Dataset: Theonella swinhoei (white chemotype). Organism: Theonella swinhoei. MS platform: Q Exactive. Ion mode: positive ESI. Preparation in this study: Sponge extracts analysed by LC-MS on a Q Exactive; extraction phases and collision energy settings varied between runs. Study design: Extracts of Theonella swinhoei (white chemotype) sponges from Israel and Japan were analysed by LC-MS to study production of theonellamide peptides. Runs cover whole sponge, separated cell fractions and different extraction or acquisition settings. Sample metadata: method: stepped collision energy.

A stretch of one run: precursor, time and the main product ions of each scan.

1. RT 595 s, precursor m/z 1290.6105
92.085 = 345
119.111 = 51
314.335 = 55
408.204 = 59
434.038 = 75
530.272 = 67
831.440 = 474
832.442 = 133
833.420 = 109
841.050 = 83
849.455 = 1000
850.452 = 315
851.436 = 266
1155.608 = 80

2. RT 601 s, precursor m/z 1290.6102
127.098 = 68
129.834 = 53
337.183 = 53
345.995 = 56
422.358 = 63
433.744 = 52
770.790 = 62
831.444 = 642
832.445 = 101
833.418 = 219
849.455 = 1000
850.470 = 397
851.429 = 292
1273.614 = 57

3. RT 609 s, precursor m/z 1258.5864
87.088 = 40
147.808 = 46
151.173 = 42
158.106 = 44
257.152 = 47
455.385 = 48
459.234 = 53
656.386 = 48
718.237 = 48
817.430 = 1000
818.437 = 457
819.417 = 315

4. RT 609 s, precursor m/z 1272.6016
89.048 = 54
92.084 = 241
173.091 = 58
188.023 = 48
195.831 = 50
817.428 = 77
826.518 = 60
831.443 = 1000
832.445 = 492
833.422 = 359
847.115 = 52

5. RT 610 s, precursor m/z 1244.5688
92.084 = 350
350.067 = 59
803.418 = 1000
804.416 = 327
844.925 = 70
850.093 = 72

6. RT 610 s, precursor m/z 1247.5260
121.975 = 50
126.012 = 48
351.656 = 54
726.415 = 1000
727.427 = 336
804.414 = 108

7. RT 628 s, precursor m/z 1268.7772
88.048 = 24
89.060 = 1000
90.063 = 71
92.084 = 82
117.091 = 27
131.070 = 79
133.086 = 602
134.089 = 71
177.112 = 161
398.041 = 19
404.166 = 19
676.715 = 21
752.368 = 23
986.505 = 24

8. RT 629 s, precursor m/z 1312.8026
92.092 = 117
107.973 = 30
113.060 = 56
117.090 = 58
131.070 = 144
133.086 = 1000
175.096 = 35
177.111 = 259
516.590 = 29

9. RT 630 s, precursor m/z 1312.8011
92.083 = 39
113.060 = 41
117.091 = 80
131.070 = 137
133.086 = 1000
134.089 = 76
135.056 = 25
175.095 = 36
177.112 = 275
240.151 = 25
817.429 = 33
831.452 = 28
927.610 = 26
1289.100 = 26

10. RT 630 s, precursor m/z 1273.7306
92.092 = 93
202.997 = 19
280.795 = 20
401.901 = 20
419.656 = 20
579.497 = 21
831.454 = 27
1065.664 = 26
1273.731 = 1000

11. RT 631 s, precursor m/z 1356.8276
113.060 = 53
117.091 = 30
131.070 = 134
133.086 = 1000
175.097 = 31
177.112 = 262
817.427 = 58
818.445 = 33
831.440 = 39
833.425 = 36
849.453 = 31
942.763 = 31
1201.274 = 33
1262.807 = 34

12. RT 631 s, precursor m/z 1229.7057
85.096 = 34
92.084 = 194
217.053 = 41
700.061 = 50
752.822 = 42
763.200 = 52
1229.704 = 1000

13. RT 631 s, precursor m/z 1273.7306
217.916 = 28
282.058 = 27
349.061 = 29
541.352 = 29
541.437 = 29
864.944 = 29
1273.729 = 1000

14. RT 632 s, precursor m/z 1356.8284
113.060 = 36
117.091 = 43
131.070 = 121
133.086 = 1000
134.089 = 32
175.096 = 88
177.112 = 253
178.115 = 33
831.454 = 24
914.320 = 24
988.228 = 31
1011.329 = 25
1214.774 = 26
1350.520 = 24

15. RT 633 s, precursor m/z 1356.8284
113.060 = 38
117.091 = 94
131.070 = 123
133.086 = 1000
134.089 = 52
175.096 = 53
177.112 = 286
178.115 = 38
358.286 = 29
831.456 = 34
833.427 = 50
834.429 = 40
852.396 = 29
983.657 = 29

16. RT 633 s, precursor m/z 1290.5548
123.052 = 53
127.098 = 60
142.874 = 52
147.044 = 90
191.194 = 50
207.847 = 60
328.822 = 55
521.216 = 69
831.442 = 105
913.814 = 64
1142.075 = 75
1290.544 = 1000

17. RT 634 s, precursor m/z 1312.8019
113.060 = 34
117.091 = 45
131.070 = 139
133.086 = 1000
134.089 = 35
175.096 = 46
177.112 = 269
178.116 = 34
719.933 = 26
739.141 = 27
817.420 = 42
878.228 = 27
914.239 = 28
963.246 = 26

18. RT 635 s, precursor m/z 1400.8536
113.060 = 91
117.091 = 88
131.070 = 133
133.086 = 1000
134.089 = 30
159.101 = 24
175.096 = 83
177.112 = 304
178.115 = 20
219.122 = 17
221.139 = 23
471.881 = 13
788.440 = 15
832.442 = 16

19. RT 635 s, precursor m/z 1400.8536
113.060 = 30
117.091 = 92
131.070 = 157
133.086 = 1000
134.089 = 82
159.101 = 31
175.096 = 44
177.112 = 300
219.124 = 24
366.011 = 25
416.447 = 22
573.362 = 23
816.597 = 31
1228.354 = 27

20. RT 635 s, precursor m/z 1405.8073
175.948 = 11
294.939 = 12
344.930 = 12
933.391 = 15
1405.810 = 1000

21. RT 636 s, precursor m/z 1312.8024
92.084 = 216
117.091 = 69
131.070 = 83
133.086 = 1000
134.089 = 60
175.096 = 52
177.112 = 275
233.936 = 64
274.031 = 54
515.953 = 49
748.317 = 58
831.443 = 81
868.474 = 56
1244.834 = 59

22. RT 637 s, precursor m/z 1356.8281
114.132 = 25
117.091 = 109
131.070 = 156
133.086 = 1000
134.089 = 32
175.096 = 52
177.112 = 248
329.861 = 25
522.577 = 31
691.974 = 27
817.429 = 36
831.441 = 81
832.438 = 27
855.574 = 29

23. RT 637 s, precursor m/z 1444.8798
113.060 = 76
115.076 = 26
117.091 = 105
131.070 = 162
133.086 = 1000
134.089 = 59
175.096 = 115
177.112 = 284
178.115 = 20
221.138 = 30
424.683 = 18
613.781 = 19
726.672 = 19
860.318 = 19

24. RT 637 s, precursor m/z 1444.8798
113.060 = 34
115.076 = 21
117.091 = 65
131.070 = 115
133.086 = 1000
134.089 = 65
175.096 = 107
177.112 = 215
178.115 = 28
349.017 = 18
427.999 = 18
461.235 = 16
586.709 = 18
832.463 = 18

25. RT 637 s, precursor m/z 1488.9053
113.060 = 101
117.091 = 125
120.031 = 25
131.070 = 141
133.086 = 1000
134.089 = 58
177.112 = 305
596.209 = 31

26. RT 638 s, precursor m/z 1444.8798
113.060 = 37
117.091 = 42
131.070 = 132
133.086 = 1000
134.089 = 41
175.096 = 42
176.099 = 27
177.112 = 216
178.116 = 50
285.937 = 23
318.040 = 24
329.754 = 24
354.663 = 24
403.719 = 24

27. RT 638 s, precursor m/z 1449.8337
100.660 = 17
101.539 = 15
133.086 = 21
295.531 = 16
1449.838 = 1000

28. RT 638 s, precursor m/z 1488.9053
113.060 = 77
117.091 = 82
131.070 = 136
133.086 = 1000
134.089 = 86
175.096 = 39
177.112 = 241
178.115 = 18
193.107 = 16
219.121 = 23
591.234 = 17
776.750 = 21
817.421 = 21
831.439 = 21

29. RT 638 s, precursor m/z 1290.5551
92.092 = 176
127.098 = 62
147.043 = 43
221.129 = 45
281.104 = 39
497.081 = 48
831.440 = 77
833.427 = 60
849.427 = 42
1290.555 = 1000

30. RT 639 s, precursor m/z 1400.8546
113.060 = 39
117.091 = 63
131.070 = 100
133.086 = 1000
134.089 = 36
175.095 = 72
177.112 = 278
313.985 = 20
424.655 = 21
817.435 = 22
832.454 = 20
846.744 = 21
1282.669 = 22
1347.683 = 24

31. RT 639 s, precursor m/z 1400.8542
113.060 = 35
115.075 = 23
117.091 = 81
131.070 = 139
133.086 = 1000
134.089 = 88
157.085 = 25
175.096 = 105
177.112 = 302
319.271 = 22
370.114 = 20
420.745 = 24
598.985 = 20
813.559 = 21

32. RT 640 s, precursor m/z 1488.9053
113.060 = 47
117.091 = 92
131.070 = 140
133.086 = 1000
134.089 = 93
175.096 = 93
177.112 = 258
194.167 = 25
221.136 = 29
274.754 = 29
432.199 = 27
831.444 = 53
832.450 = 32
1262.559 = 26

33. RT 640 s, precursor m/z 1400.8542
113.060 = 57
117.091 = 45
131.070 = 133
133.086 = 1000
134.089 = 68
151.096 = 29
175.096 = 71
177.112 = 220
613.628 = 43
831.443 = 52
1237.916 = 40

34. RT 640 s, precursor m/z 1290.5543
110.071 = 33
127.098 = 55
147.044 = 69
483.119 = 36
521.214 = 65
548.226 = 58
566.241 = 63
717.278 = 39
835.433 = 59
848.388 = 64
848.881 = 48
849.400 = 59
1001.302 = 38
1290.557 = 1000

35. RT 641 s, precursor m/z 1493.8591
113.887 = 16
371.897 = 18
389.034 = 20
608.398 = 19
831.450 = 34
832.452 = 23
1493.864 = 1000

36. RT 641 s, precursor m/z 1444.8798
113.060 = 84
117.091 = 103
131.070 = 160
133.086 = 1000
134.089 = 32
157.085 = 17
161.117 = 19
168.789 = 19
175.096 = 78
177.112 = 254
446.168 = 18
486.348 = 17
533.751 = 17
831.440 = 22

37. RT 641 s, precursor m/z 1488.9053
113.060 = 69
117.091 = 87
131.070 = 138
133.086 = 1000
134.089 = 33
159.101 = 30
169.994 = 17
175.096 = 88
177.112 = 256
221.139 = 21
595.762 = 18
881.891 = 17
916.392 = 21
1415.902 = 18

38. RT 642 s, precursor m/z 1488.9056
113.060 = 86
117.091 = 22
129.065 = 17
131.070 = 120
132.074 = 23
133.086 = 1000
134.089 = 64
175.096 = 109
177.112 = 271
178.925 = 18
261.209 = 16
283.256 = 18
783.486 = 17
831.437 = 35

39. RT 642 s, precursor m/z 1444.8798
113.060 = 97
115.076 = 21
117.091 = 77
131.070 = 122
133.086 = 1000
134.089 = 78
159.102 = 26
175.096 = 82
177.112 = 311
178.116 = 28
207.111 = 23
219.122 = 23
706.197 = 21
1179.102 = 23

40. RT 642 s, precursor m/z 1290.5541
92.083 = 36
127.097 = 31
147.044 = 39
221.129 = 30
447.815 = 27
514.241 = 44
521.218 = 40
548.229 = 91
566.241 = 45
705.299 = 30
817.429 = 41
835.435 = 35
849.395 = 50
1290.555 = 1000

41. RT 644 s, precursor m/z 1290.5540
127.098 = 63
165.138 = 35
452.191 = 40
514.240 = 64
515.248 = 44
521.215 = 44
548.224 = 54
566.238 = 57
751.437 = 38
777.163 = 39
841.383 = 50
848.882 = 52
849.397 = 43
1290.557 = 1000

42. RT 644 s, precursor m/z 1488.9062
117.090 = 57
131.070 = 93
133.086 = 1000
134.089 = 77
175.097 = 49
177.111 = 328
251.205 = 47
337.089 = 50
429.377 = 50
831.442 = 270
832.443 = 88
849.429 = 53
1202.667 = 57

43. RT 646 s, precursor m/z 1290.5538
92.084 = 156
127.097 = 36
147.044 = 41
394.207 = 31
514.239 = 56
521.215 = 34
548.226 = 56
695.542 = 32
832.410 = 30
848.387 = 88
848.887 = 157
849.404 = 107
1127.482 = 44
1290.555 = 1000

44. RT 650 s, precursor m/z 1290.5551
195.881 = 61
222.221 = 74
389.952 = 64
656.145 = 78
684.631 = 69
831.438 = 127
1290.554 = 1000

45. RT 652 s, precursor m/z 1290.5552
127.098 = 77
276.969 = 60
338.970 = 58
521.216 = 59
831.440 = 249
832.454 = 128
833.454 = 110
849.417 = 106
1290.551 = 1000

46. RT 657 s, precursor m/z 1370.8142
127.098 = 15
136.048 = 14
242.183 = 13
434.242 = 98
435.242 = 20
503.265 = 16
530.271 = 59
531.262 = 18
831.445 = 1000
832.447 = 604
833.448 = 144

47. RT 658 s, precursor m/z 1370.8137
110.963 = 34
282.996 = 39
289.908 = 32
377.304 = 33
434.238 = 63
435.241 = 35
705.340 = 35
718.524 = 36
831.445 = 1000
832.448 = 988
833.452 = 284

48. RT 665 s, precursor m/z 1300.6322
92.092 = 17
127.098 = 41
193.133 = 18
434.240 = 104
435.241 = 36
503.261 = 42
530.269 = 86
531.272 = 36
548.278 = 19
786.422 = 18
831.445 = 1000
832.448 = 661
832.612 = 21
833.448 = 149

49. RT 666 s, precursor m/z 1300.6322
92.092 = 105
127.098 = 33
192.030 = 21
434.238 = 108
435.241 = 33
503.258 = 25
530.273 = 42
831.445 = 959
832.448 = 1000
833.453 = 391
834.448 = 103

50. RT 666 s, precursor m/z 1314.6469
111.042 = 53
188.155 = 48
440.882 = 50
467.530 = 54
831.447 = 1000
832.449 = 522
833.458 = 96
845.466 = 436
846.455 = 223
847.451 = 75
848.383 = 84
1213.224 = 52

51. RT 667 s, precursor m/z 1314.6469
150.177 = 60
288.831 = 63
448.252 = 59
602.763 = 76
605.900 = 69
650.996 = 65
831.445 = 576
832.443 = 273
845.462 = 1000
846.459 = 355
1021.606 = 83
1215.308 = 73

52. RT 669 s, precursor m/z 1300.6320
255.013 = 34
612.099 = 37
831.445 = 1000
832.447 = 570
833.445 = 160
1099.636 = 44

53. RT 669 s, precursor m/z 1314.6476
92.084 = 299
97.115 = 58
143.188 = 62
297.730 = 60
590.257 = 68
679.659 = 65
845.461 = 1000
846.470 = 602
847.452 = 118
848.392 = 103
916.846 = 58
1119.806 = 74
1182.743 = 67
1289.945 = 80

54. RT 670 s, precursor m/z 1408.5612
136.075 = 106
147.044 = 677
193.097 = 249
200.859 = 60
204.066 = 681
210.112 = 337
267.134 = 1000
268.136 = 115
290.821 = 58
833.424 = 76
902.989 = 61
923.301 = 74
1188.358 = 68
1402.919 = 67

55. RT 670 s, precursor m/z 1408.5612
119.049 = 54
136.075 = 286
147.044 = 1000
193.098 = 387
204.065 = 774
210.112 = 331
221.092 = 71
261.086 = 57
267.133 = 983
268.137 = 186
348.686 = 57
744.715 = 55
753.786 = 57
805.756 = 62

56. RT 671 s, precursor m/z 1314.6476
92.092 = 157
448.254 = 55
520.435 = 48
737.776 = 42
845.462 = 1000
846.460 = 525
847.460 = 83
1192.202 = 47
1278.630 = 47

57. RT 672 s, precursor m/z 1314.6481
196.889 = 69
212.860 = 71
448.256 = 91
521.217 = 67
743.773 = 76
845.459 = 677
846.466 = 1000
847.462 = 369
848.398 = 285
848.896 = 152
1084.795 = 76
1096.730 = 97
1283.803 = 82

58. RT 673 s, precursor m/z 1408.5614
119.049 = 44
136.075 = 180
147.044 = 713
148.047 = 31
193.098 = 272
204.065 = 667
205.069 = 40
206.074 = 24
210.112 = 384
221.091 = 50
267.133 = 1000
268.136 = 98
305.121 = 24
896.571 = 33

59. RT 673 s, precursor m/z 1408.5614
136.076 = 289
147.044 = 1000
148.047 = 38
193.097 = 384
204.065 = 764
205.068 = 92
210.112 = 333
211.116 = 38
221.091 = 94
267.133 = 905
268.136 = 180
452.180 = 37
896.562 = 91
1255.418 = 35

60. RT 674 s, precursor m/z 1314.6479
92.092 = 83
172.976 = 18
198.788 = 20
263.920 = 19
448.253 = 69
449.254 = 26
845.298 = 34
845.460 = 1000
846.464 = 530
847.460 = 119
848.402 = 29
931.721 = 20
1199.356 = 27

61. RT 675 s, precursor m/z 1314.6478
142.086 = 15
181.135 = 11
183.195 = 15
201.959 = 11
272.047 = 15
420.204 = 13
448.255 = 106
517.274 = 50
544.287 = 67
790.737 = 18
845.461 = 1000
846.466 = 426
847.469 = 59

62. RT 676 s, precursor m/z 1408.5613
119.049 = 94
136.076 = 259
147.044 = 871
148.047 = 131
193.098 = 323
204.065 = 698
205.069 = 142
210.112 = 430
211.115 = 97
221.091 = 106
267.105 = 38
267.133 = 1000
268.136 = 247
470.195 = 36

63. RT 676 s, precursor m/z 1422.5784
119.049 = 40
136.075 = 208
147.044 = 566
193.098 = 225
204.065 = 557
210.112 = 315
267.133 = 1000
268.136 = 120
274.004 = 30
345.373 = 29
452.181 = 56
470.190 = 63
489.166 = 51

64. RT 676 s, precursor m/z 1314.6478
92.083 = 100
156.150 = 36
160.853 = 40
243.049 = 46
266.200 = 37
448.256 = 190
772.142 = 43
845.462 = 827
846.463 = 1000
847.461 = 257
895.231 = 49
935.390 = 46
1214.041 = 48

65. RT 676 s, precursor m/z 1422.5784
136.076 = 187
147.044 = 730
193.098 = 307
204.065 = 695
205.068 = 57
210.112 = 396
211.115 = 54
221.090 = 53
267.133 = 1000
268.135 = 84
470.190 = 56
489.165 = 311
489.668 = 192
742.521 = 53

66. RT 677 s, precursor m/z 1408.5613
119.049 = 45
136.076 = 168
147.044 = 540
148.047 = 135
193.097 = 286
204.065 = 587
205.069 = 147
210.112 = 274
267.133 = 1000
268.137 = 314
849.407 = 58
863.415 = 47
877.080 = 45
943.340 = 47

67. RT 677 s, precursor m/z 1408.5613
119.049 = 48
136.075 = 184
147.044 = 694
148.047 = 46
193.098 = 265
204.065 = 699
205.069 = 64
210.112 = 336
211.116 = 22
221.092 = 75
261.087 = 16
267.133 = 1000
268.136 = 106
470.191 = 62

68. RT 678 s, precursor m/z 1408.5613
119.049 = 59
136.076 = 194
147.044 = 670
148.047 = 57
193.098 = 285
204.065 = 717
205.068 = 82
210.112 = 314
211.116 = 27
221.091 = 111
267.133 = 1000
268.136 = 146
452.178 = 26
470.192 = 70

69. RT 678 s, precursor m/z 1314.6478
127.097 = 30
448.252 = 41
499.277 = 22
517.277 = 27
544.286 = 29
562.293 = 24
768.702 = 25
845.460 = 1000
846.464 = 523
847.468 = 182
860.537 = 26
878.497 = 21
1281.143 = 26

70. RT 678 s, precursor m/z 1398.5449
127.956 = 54
318.921 = 59
489.881 = 60
849.404 = 1000
850.401 = 711
851.395 = 359
1151.296 = 68
1296.952 = 80
1346.521 = 63

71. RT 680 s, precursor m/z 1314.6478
509.381 = 65
561.130 = 60
571.383 = 63
845.460 = 1000
846.464 = 761
847.457 = 240
960.178 = 84

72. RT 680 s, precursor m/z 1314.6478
127.098 = 47
140.009 = 42
146.818 = 41
230.130 = 42
288.056 = 50
474.961 = 56
517.271 = 50
605.725 = 52
845.459 = 1000
846.464 = 795
847.460 = 182
867.279 = 51
1257.100 = 50
1298.908 = 56

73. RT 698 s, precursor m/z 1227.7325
320.922 = 52
577.853 = 63
892.238 = 58
949.477 = 65
951.690 = 55
1227.731 = 1000

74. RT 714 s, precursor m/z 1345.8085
212.103 = 1000
240.134 = 468
325.186 = 751
353.216 = 234
482.262 = 264
553.296 = 237
652.359 = 116
677.395 = 476
678.395 = 264
905.510 = 339
906.513 = 256
1004.568 = 443
1005.573 = 257
1118.654 = 142

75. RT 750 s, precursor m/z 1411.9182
111.106 = 54
331.770 = 57
380.151 = 53
495.328 = 127
717.451 = 133
718.462 = 68
1411.915 = 1000

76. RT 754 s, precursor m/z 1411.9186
138.968 = 72
423.274 = 77
495.329 = 308
538.387 = 79
717.447 = 338
879.333 = 85
1040.234 = 91
1160.470 = 104
1411.911 = 1000

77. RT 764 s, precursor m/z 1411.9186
141.039 = 63
189.910 = 61
215.965 = 67
334.987 = 75
494.514 = 79
495.323 = 235
541.710 = 66
717.455 = 152
718.456 = 114
1411.916 = 1000

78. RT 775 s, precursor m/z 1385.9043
121.020 = 65
318.013 = 77
320.138 = 72
427.507 = 80
442.478 = 64
451.430 = 89
495.327 = 539
565.585 = 67
691.434 = 282
692.447 = 74
811.369 = 71
887.775 = 80
1385.900 = 1000

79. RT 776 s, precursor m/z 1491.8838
266.833 = 74
330.783 = 60
365.716 = 64
495.330 = 286
508.458 = 70
717.453 = 298
1142.348 = 81
1308.841 = 103
1393.923 = 143
1394.889 = 258
1491.887 = 1000

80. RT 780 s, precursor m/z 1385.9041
142.067 = 50
149.855 = 39
474.251 = 46
495.328 = 268
496.334 = 57
691.436 = 82
692.439 = 53
717.460 = 53
914.062 = 50
1140.193 = 55
1385.900 = 1000

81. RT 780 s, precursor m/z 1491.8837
117.971 = 61
251.019 = 86
260.873 = 73
277.272 = 86
316.667 = 75
369.089 = 91
495.328 = 172
717.447 = 170
1393.903 = 403
1394.892 = 176
1491.878 = 1000

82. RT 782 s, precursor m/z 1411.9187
143.137 = 29
274.305 = 34
312.760 = 33
331.263 = 29
495.330 = 257
496.330 = 70
717.451 = 205
718.456 = 66
1127.690 = 48
1411.915 = 1000

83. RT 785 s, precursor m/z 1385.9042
407.347 = 40
495.327 = 426
496.331 = 54
691.441 = 182
717.452 = 204
718.451 = 41
1120.678 = 64
1385.902 = 1000

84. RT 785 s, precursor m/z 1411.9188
193.788 = 124
326.186 = 135
327.701 = 119
495.328 = 654
587.921 = 126
717.450 = 608
718.457 = 518
1152.220 = 137
1411.911 = 1000

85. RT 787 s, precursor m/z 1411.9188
262.241 = 19
495.329 = 190
674.448 = 26
717.452 = 212
718.460 = 34
1016.052 = 26
1411.917 = 1000

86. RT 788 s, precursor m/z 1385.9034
327.683 = 53
356.897 = 59
495.330 = 416
496.333 = 79
506.778 = 60
521.279 = 65
559.423 = 58
647.950 = 61
691.437 = 232
717.451 = 86
831.455 = 68
917.767 = 59
1218.010 = 62
1385.902 = 1000

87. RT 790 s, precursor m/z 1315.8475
513.339 = 206
514.345 = 88
544.280 = 14
638.954 = 14
669.416 = 1000
670.420 = 385
671.423 = 27
1129.129 = 15
1225.627 = 17

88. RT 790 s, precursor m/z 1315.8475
92.092 = 65
177.203 = 15
513.339 = 210
514.340 = 85
669.417 = 1000
670.419 = 476
671.425 = 119
1016.491 = 21
1027.360 = 22
1307.120 = 22

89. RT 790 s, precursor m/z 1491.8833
134.963 = 60
162.117 = 68
302.229 = 59
495.328 = 376
717.454 = 228
1022.642 = 86
1393.885 = 287
1394.904 = 293
1491.886 = 1000

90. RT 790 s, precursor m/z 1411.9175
114.023 = 135
406.365 = 148
495.325 = 492
496.336 = 192
591.235 = 152
717.445 = 525
718.448 = 159
921.100 = 143
978.081 = 252
1146.568 = 160
1197.022 = 161
1205.483 = 161
1358.898 = 167
1411.911 = 1000

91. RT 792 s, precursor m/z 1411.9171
107.873 = 36
114.880 = 30
286.737 = 37
337.736 = 35
495.329 = 320
625.706 = 41
630.208 = 38
689.099 = 45
717.456 = 261
718.456 = 148
719.459 = 47
829.334 = 46
861.102 = 39
1411.916 = 1000
